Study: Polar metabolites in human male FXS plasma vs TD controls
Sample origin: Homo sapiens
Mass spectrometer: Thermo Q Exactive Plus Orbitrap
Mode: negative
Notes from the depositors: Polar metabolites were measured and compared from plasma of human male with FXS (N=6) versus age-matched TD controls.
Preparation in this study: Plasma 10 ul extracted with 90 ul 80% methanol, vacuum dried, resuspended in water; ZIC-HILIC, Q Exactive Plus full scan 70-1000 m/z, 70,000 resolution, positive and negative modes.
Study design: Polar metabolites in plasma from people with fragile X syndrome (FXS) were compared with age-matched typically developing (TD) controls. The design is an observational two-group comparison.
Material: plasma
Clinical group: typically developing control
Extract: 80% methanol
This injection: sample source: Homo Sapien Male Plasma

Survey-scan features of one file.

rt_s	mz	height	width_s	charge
355	79.029	9.6e4	9	-
355	140.045	8.9e4	10	-
355	115.014	8.3e4	10	-
355	84.019	7.9e4	6	-
355	243.992	7.6e4	14	-
355	397.988	7.1e4	13	-
355	249.007	6.9e4	14	-
355	96.044	6.9e4	17	-
357	121.051	6.0e5	6	-
357	215.023	8.8e4	10	-
357	376.934	7.8e4	13	-
357	153.055	7.2e4	9	-
358	194.905	4.5e5	107	-
358	173.056	2.9e5	24	-
358	130.050	2.9e5	19	-
358	163.006	2.2e5	13	-
358	255.098	2.1e5	17	-
358	93.045	1.9e5	19	-
358	79.956	1.9e5	29	-
358	167.034	1.7e5	19	-
358	134.972	9.5e4	10	-
358	215.056	7.7e4	7	-
358	164.034	6.8e4	6	-
360	507.030	2.4e5	15	1
360	278.125	1.8e5	13	-
360	429.053	1.4e5	15	-
360	102.018	1.2e5	17	-
360	158.081	1.1e5	20	-
360	165.018	6.7e4	10	-
361	237.077	6.9e5	16	1
361	134.027	1.9e5	14	-
361	193.086	1.6e5	16	-
361	95.012	1.1e5	19	-
361	157.086	9.3e4	26	-
361	122.053	7.8e4	6	-
361	277.069	9.0e4	16	-
363	187.006	4.2e5	6	-
363	212.100	1.6e5	17	-
363	123.901	1.5e5	46	-
363	136.990	1.5e5	33	-
363	172.991	8.1e4	6	-
363	257.092	2.2e5	17	-
364	166.050	8.1e4	7	-
365	159.067	8.4e5	10	-
365	186.078	8.2e5	10	-
365	172.062	4.5e5	10	-
365	173.082	3.5e5	11	-
365	99.007	3.4e5	21	-
365	190.073	3.1e5	10	-
365	94.003	3.0e5	9	-
365	161.082	2.6e5	9	-
365	164.046	2.4e5	11	-
365	119.060	2.3e5	10	-
365	200.094	2.3e5	9	-
365	135.066	2.3e5	10	-
365	138.030	2.3e5	10	-
365	188.057	2.3e5	9	-
365	165.077	2.2e5	11	-
365	147.030	2.0e5	10	-
365	162.078	1.8e5	9	-
365	135.019	1.7e5	10	-
365	211.073	1.7e5	10	-
365	203.093	1.7e5	10	-
365	118.003	1.6e5	10	-
365	187.073	1.5e5	7	-
365	199.062	1.5e5	26	-
365	141.066	1.4e5	23	-
365	98.035	1.3e5	11	-
365	140.045	1.3e5	9	-
365	151.061	1.3e5	10	-
365	182.046	1.3e5	11	-
365	176.082	1.2e5	10	-
365	97.003	1.2e5	9	-
365	100.003	1.2e5	10	-
365	217.073	1.1e5	7	-
365	172.051	1.1e5	7	-
365	149.035	1.1e5	11	-
365	180.077	1.1e5	7	-
365	212.057	1.0e5	10	-
365	218.104	1.0e5	7	-
365	213.078	1.0e5	16	-
365	137.046	1.0e5	7	-
365	115.050	9.4e4	7	-
365	126.030	9.2e4	6	-
365	185.046	9.1e4	7	-
365	216.099	9.0e4	9	-
365	253.072	8.8e4	19	-
365	182.056	8.6e4	7	-
365	139.014	7.9e4	6	-
365	298.156	7.4e4	88	-
365	167.045	7.1e4	6	-
365	225.024	6.7e4	19	-
367	107.043	6.3e5	11	-
367	144.056	4.1e5	10	-
367	187.062	3.5e5	11	-
367	119.024	3.5e5	11	-
367	146.035	3.3e5	10	-
367	158.046	3.3e5	10	-
367	213.089	3.2e5	10	-
367	108.038	3.1e5	11	-
367	216.089	3.0e5	17	-
367	183.067	2.5e5	10	-
367	212.094	2.3e5	10	-
367	191.057	2.0e5	10	-
367	174.066	2.0e5	9	-
367	196.062	1.9e5	17	-
367	120.019	1.8e5	9	-
367	158.071	1.7e5	10	-
367	96.055	1.7e5	11	-
367	155.035	1.6e5	7	-
367	142.040	1.5e5	10	-
367	178.061	1.4e5	11	-
367	201.034	1.4e5	11	-
367	204.089	1.4e5	14	-
367	176.046	1.2e5	16	-
367	224.031	1.2e5	13	-
367	218.068	1.2e5	11	-
367	147.055	1.1e5	7	-
367	225.035	1.0e5	13	-
367	108.032	9.8e4	7	-
367	163.051	9.2e4	11	-
367	215.068	8.7e4	16	-
367	117.045	8.2e4	7	-
367	96.044	7.7e4	10	-
367	153.066	7.6e4	11	-
367	227.093	7.4e4	58	-
367	209.067	7.2e4	11	-
368	185.042	2.2e5	13	-
368	161.008	1.8e5	14	-
368	177.041	1.3e5	21	-
368	241.038	1.2e5	13	-
368	104.024	1.0e5	13	-
368	143.070	8.4e4	50	-
368	137.071	8.1e4	7	-
368	190.061	7.7e4	9	-
368	224.027	7.4e4	13	-
370	157.061	3.5e5	14	-
370	113.034	2.4e5	17	-
370	222.098	1.9e5	14	-
370	115.014	1.5e5	9	-
370	127.039	1.4e5	31	-
370	199.073	1.4e5	10	-
370	242.104	1.4e5	84	-
370	170.046	1.1e5	7	-
370	294.179	9.5e4	47	-
370	197.082	8.9e4	9	-
370	136.014	8.3e4	20	-
370	123.030	7.3e4	10	-
370	339.200	3.5e5	92	1
371	325.184	8.0e5	92	1
371	301.005	6.5e5	15	1
371	153.030	5.2e5	16	-
371	199.037	4.0e5	14	-
371	297.153	3.2e5	94	-
371	259.130	1.8e5	15	-
371	156.049	8.0e4	10	-
373	180.033	4.0e5	20	-
373	265.148	3.0e5	94	1
373	157.024	1.8e5	14	-
373	127.075	1.1e5	14	-
374	120.065	5.2e5	317	-
374	194.939	2.9e5	51	-
374	171.040	2.2e5	16	-
374	195.905	9.0e4	30	-
374	137.986	8.7e4	40	-
374	172.965	7.3e4	16	-
374	126.027	7.2e4	6	-
374	164.034	7.2e4	10	-
375	96.976	7.9e5	40	-
375	94.976	1.7e5	16	-
375	320.048	1.4e5	13	-
375	172.949	1.0e5	29	-
375	234.932	7.5e4	6	-
375	245.067	6.8e4	19	-
377	137.939	1.6e5	81	-
377	149.071	7.4e4	7	-
378	280.140	7.4e4	8	-
380	160.061	2.3e5	27	-
380	94.982	1.5e5	7	-
380	89.036	8.5e4	30	-
381	187.097	1.7e5	24	-
381	134.972	1.0e5	34	-
381	197.031	9.6e4	13	-
381	78.973	6.6e4	6	-
383	116.065	1.8e5	10	-
383	143.045	1.5e5	14	-
383	233.078	1.4e5	14	-
383	115.050	8.7e4	23	-
383	269.055	7.3e4	11	-
384	96.976	8.2e5	9	-
384	116.074	1.7e5	6	-
384	138.055	8.2e4	7	-
385	152.995	2.6e5	13	-
385	175.072	1.3e5	14	-
387	133.051	7.9e5	6	-
387	159.067	7.6e5	7	-
387	186.078	7.2e5	6	-
387	175.062	6.1e5	7	-
387	150.066	6.1e5	7	-
387	172.062	4.8e5	6	-
387	187.062	3.9e5	6	-
387	146.071	3.6e5	7	-
387	160.051	3.5e5	7	-
387	119.024	3.3e5	7	-
387	173.082	3.2e5	7	-
387	158.046	2.8e5	6	-
387	210.078	2.8e5	7	-
387	214.073	2.6e5	7	-
387	183.067	2.4e5	9	-
387	212.094	2.3e5	7	-
387	120.019	2.3e5	6	-
387	119.060	2.2e5	7	-
387	161.082	2.2e5	7	-
387	96.055	2.2e5	9	-
387	150.030	2.0e5	7	-
387	174.066	1.9e5	7	-
387	196.062	1.9e5	6	-
387	89.013	1.9e5	7	-
387	200.057	1.9e5	7	-
387	94.976	1.8e5	10	-
387	191.057	1.8e5	7	-
387	158.071	1.7e5	7	-
387	169.051	1.6e5	6	-
387	213.077	1.2e5	7	-
387	203.057	1.2e5	19	-
387	215.056	1.0e5	26	-
387	98.035	1.0e5	9	-
387	154.086	9.9e4	34	-
387	188.093	9.7e4	6	-
387	162.030	9.4e4	9	-
387	147.055	9.3e4	11	-
387	136.998	9.2e4	10	-
387	319.067	8.7e4	13	-
387	201.089	8.6e4	10	-
387	292.034	8.4e4	14	-
387	174.041	8.2e4	7	-
387	234.041	7.6e4	13	-
387	259.095	7.3e4	6	-
387	228.089	2.5e5	6	-
388	121.040	8.0e5	118	-
388	93.033	6.7e5	19	-
388	108.019	6.2e5	7	-
388	144.056	4.9e5	7	-
388	121.087	3.2e5	14	-
388	76.003	2.1e5	6	-
388	255.133	2.0e5	13	-
388	300.040	2.0e5	50	1
388	147.030	1.9e5	6	-
388	138.030	1.8e5	7	-
388	178.061	1.7e5	7	-
388	211.073	1.7e5	7	-
388	128.071	1.7e5	19	-
388	142.040	1.5e5	6	-
388	230.068	1.4e5	7	-
388	74.992	1.1e5	6	-
388	312.019	1.0e5	14	-
388	178.072	9.2e4	46	-
388	117.045	9.1e4	6	-
388	137.071	8.9e4	7	-
388	215.093	8.7e4	6	-
388	266.090	8.6e4	19	-
388	100.003	8.6e4	14	-
388	136.039	8.4e4	23	-
388	108.032	8.0e4	6	-
388	137.023	7.9e4	21	-
388	149.071	7.7e4	6	-
388	219.088	7.2e4	6	-
390	233.924	5.2e5	56	-
390	117.068	1.7e5	14	-
390	364.889	9.3e4	20	-
390	235.953	8.0e4	20	-
390	215.104	7.2e4	20	-
390	370.869	2.6e5	53	1
391	286.912	3.2e5	30	-
391	288.909	1.5e5	27	-
391	158.081	8.7e4	13	-
391	291.037	8.3e4	16	-
391	234.933	7.0e4	4	-
393	122.975	4.4e5	71	-
393	140.071	2.5e5	100	-
393	116.075	2.2e5	7	-
393	313.931	1.4e5	20	-
393	312.899	1.3e5	49	-
393	216.033	1.2e5	11	-
393	99.044	7.4e4	9	-
393	175.954	6.9e4	10	-
394	311.902	1.9e5	36	-
394	140.985	7.1e4	26	-
394	352.858	6.6e4	26	-
394	253.116	7.8e4	6	-
395	220.101	8.5e4	20	-
397	131.035	7.1e5	9	-
397	105.018	7.1e5	6	-
397	94.992	9.5e4	21	-
397	117.054	8.4e4	10	-
397	126.027	6.6e4	9	-
398	91.029	7.5e5	7	-
398	110.975	2.4e5	108	-
398	172.951	8.9e4	14	-
398	251.101	7.4e4	9	-
398	166.050	7.3e4	36	-
400	138.022	3.2e5	13	-
400	180.059	1.5e5	9	-
401	311.004	2.3e5	16	-
401	119.072	2.2e5	14	-
401	313.003	1.3e5	17	-
401	108.032	1.1e5	6	-
401	122.071	9.0e4	27	-
401	288.022	4.1e5	13	-
401	317.112	6.8e4	16	-
403	309.007	3.2e5	20	-
403	164.046	2.2e5	17	-
403	108.055	2.2e5	16	-
403	166.017	2.1e5	108	-
403	135.067	1.8e5	21	-
403	176.057	1.7e5	30	-
403	155.035	1.5e5	17	-
403	162.078	1.5e5	27	-
403	115.014	1.5e5	11	-
403	140.045	1.3e5	14	-
403	104.024	1.3e5	7	-
403	142.040	9.9e4	11	-
403	203.057	9.6e4	9	-
403	180.076	8.7e4	9	-
403	121.003	8.2e4	27	-
403	115.050	7.9e4	10	-
403	150.041	7.6e4	30	-
403	137.071	7.4e4	17	-
403	96.044	7.2e4	9	-
403	243.088	7.2e4	11	-
403	149.054	7.0e4	9	-
403	172.051	6.7e4	6	-
404	154.061	1.9e5	53	-
404	267.066	1.0e5	49	-
404	107.049	7.8e4	16	-
404	126.019	7.3e4	9	-
404	115.052	6.8e4	6	-
405	186.086	6.1e5	16	-
405	187.108	3.1e5	14	-
405	174.961	2.3e5	77	-
405	135.011	2.0e5	101	-
405	163.039	1.8e5	16	-
405	155.001	1.0e5	11	-
405	187.006	8.5e4	40	-
406	342.043	5.0e5	13	1
406	371.134	1.6e5	13	-
407	383.123	5.8e5	11	1
407	120.065	4.7e5	41	-
407	146.035	3.6e5	20	-
407	432.009	2.5e5	13	1
407	200.093	2.4e5	19	-
407	156.056	2.1e5	19	-
407	391.155	2.0e5	16	1
407	204.088	1.6e5	17	-
407	199.073	1.4e5	16	-
407	176.046	1.3e5	21	-
407	158.035	1.3e5	20	-
407	360.052	1.2e5	12	-
407	170.046	1.1e5	11	-
407	119.049	1.1e5	11	-
407	134.060	9.7e4	10	-
407	201.089	9.6e4	13	-
407	94.040	9.4e4	17	-
407	242.041	8.1e4	16	-
407	245.115	8.0e4	4	-
407	158.126	7.1e4	6	-
407	447.164	6.7e4	13	-
408	151.060	6.0e5	13	-
408	202.048	3.6e5	17	-
408	202.073	3.4e5	20	-
408	213.089	3.1e5	17	-
408	150.022	2.9e5	19	-
408	119.060	2.0e5	20	-
408	205.072	1.7e5	28	-
408	145.061	1.6e5	19	-
408	147.030	1.5e5	10	-
408	89.013	1.5e5	19	-
408	185.046	1.3e5	13	-
408	103.998	1.3e5	104	-
408	212.057	1.2e5	11	-
408	188.093	1.1e5	17	-
408	189.040	1.0e5	21	-
408	150.055	9.8e4	17	-
408	162.030	9.7e4	17	-
408	147.055	9.6e4	16	-
408	405.105	9.5e4	11	-
408	195.905	8.2e4	21	-
408	158.054	7.7e4	7	-
408	253.121	6.6e4	9	-
409	413.999	1.8e5	13	-
410	107.024	4.4e5	23	-
410	172.062	3.9e5	19	-
410	177.040	3.6e5	20	-
410	165.039	2.9e5	17	-
410	196.062	2.0e5	17	-
410	94.976	1.9e5	4	-
410	135.019	1.2e5	20	-
410	98.035	1.2e5	10	-
410	420.021	1.2e5	14	-
410	176.082	1.0e5	19	-
